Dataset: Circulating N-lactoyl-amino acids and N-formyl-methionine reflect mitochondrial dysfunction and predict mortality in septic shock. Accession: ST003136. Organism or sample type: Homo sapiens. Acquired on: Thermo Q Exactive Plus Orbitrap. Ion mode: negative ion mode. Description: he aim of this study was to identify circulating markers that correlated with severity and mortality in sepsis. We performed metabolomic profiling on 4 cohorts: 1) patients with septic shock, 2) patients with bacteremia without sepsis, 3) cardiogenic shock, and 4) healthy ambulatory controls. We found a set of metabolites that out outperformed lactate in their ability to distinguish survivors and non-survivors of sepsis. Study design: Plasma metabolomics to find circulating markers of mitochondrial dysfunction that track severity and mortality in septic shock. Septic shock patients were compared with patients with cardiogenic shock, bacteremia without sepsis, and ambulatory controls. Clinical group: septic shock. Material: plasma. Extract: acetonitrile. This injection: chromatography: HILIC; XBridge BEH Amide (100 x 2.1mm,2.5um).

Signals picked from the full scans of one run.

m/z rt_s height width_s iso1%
324.095 179 8.1e4 11 -
204.088 179 6.0e4 10 -
499.103 179 6.0e4 10 -
235.998 179 4.5e4 9 -
73.041 179 4.5e4 21 -
147.066 180 1.0e6 17 6
284.089 180 3.3e5 12 12
360.109 180 6.0e4 10 -
389.076 180 5.8e4 17 -
91.040 180 4.4e4 7 -
233.155 180 4.4e4 15 -
149.047 181 4.3e5 11 -
341.110 181 3.0e5 12 12
149.082 181 2.6e5 10 -
281.089 181 1.2e5 12 -
460.147 181 1.1e5 10 -
209.103 181 6.1e4 10 -
283.962 181 4.9e4 21 -
201.027 182 6.3e4 9 -
260.054 184 1.7e5 18 -
277.976 184 1.1e5 20 -
200.033 185 3.5e5 15 -
179.046 185 3.2e5 12 -
91.030 185 2.4e5 40 -
263.029 185 1.5e5 11 -
145.051 185 9.6e4 20 -
581.241 185 9.6e4 42 -
261.074 185 7.0e4 20 -
262.033 185 5.5e4 13 -
318.131 185 5.1e4 6 -
382.091 185 4.3e4 6 -
83.025 186 9.7e5 75 -
124.002 186 1.8e5 29 -
273.013 186 5.1e4 17 -
141.092 187 4.2e5 12 -
236.010 187 4.1e5 6 -
422.121 187 2.5e5 11 19
238.007 187 1.3e5 4 -
421.093 187 7.6e4 6 -
239.009 188 1.3e5 12 -
245.994 188 1.1e5 5 -
313.094 188 7.8e4 5 -
135.067 190 2.4e5 8 -
195.087 190 2.3e5 9 -
317.066 190 2.2e5 16 -
432.105 190 1.9e5 6 -
305.127 190 1.3e5 11 -
499.205 190 1.2e5 8 -
92.026 190 1.2e5 15 -
202.072 190 1.2e5 12 -
303.083 190 1.0e5 9 -
288.922 191 2.9e5 8 -
306.058 191 2.4e5 11 -
425.121 191 1.6e5 8 -
233.045 191 1.5e5 9 -
250.949 191 1.4e5 8 -
339.050 191 1.3e5 8 -
245.103 191 1.1e5 14 -
171.008 192 4.7e5 8 -
280.036 192 2.2e5 9 -
254.104 192 1.6e5 9 -
200.093 192 1.6e5 12 -
97.030 192 1.4e5 36 -
287.150 192 1.3e5 16 -
136.028 192 8.2e4 6 -
200.056 192 6.4e4 8 -
211.061 193 1.0e6 14 9
136.892 193 1.0e6 17 -
245.139 193 9.5e5 15 11
115.040 193 8.8e5 31 -
111.020 193 7.5e5 10 -
112.091 193 6.6e5 12 -
281.114 193 5.4e5 8 -
286.925 193 3.1e5 9 -
112.058 193 2.3e5 8 -
455.109 193 2.3e5 13 -
246.992 193 2.2e5 36 -
277.002 193 2.0e5 9 -
148.040 193 1.8e5 30 -
110.025 193 1.7e5 9 -
112.064 193 1.6e5 9 -
271.083 193 1.3e5 16 -
132.045 193 1.3e5 10 -
290.919 193 1.2e5 6 -
291.075 193 1.1e5 7 -
152.035 193 1.1e5 15 -
371.105 193 1.1e5 16 -
138.986 193 1.1e5 13 -
168.034 193 9.9e4 8 -
252.946 193 8.0e4 7 -
229.108 193 7.5e4 14 -
315.145 193 6.0e4 7 -
186.041 194 9.6e5 29 13
179.048 194 4.1e5 8 -
246.044 194 2.9e5 12 -
365.137 194 1.8e5 12 -
122.976 194 1.7e5 16 -
132.900 194 1.7e5 16 -
77.040 194 1.6e5 10 -
219.037 194 1.3e5 13 -
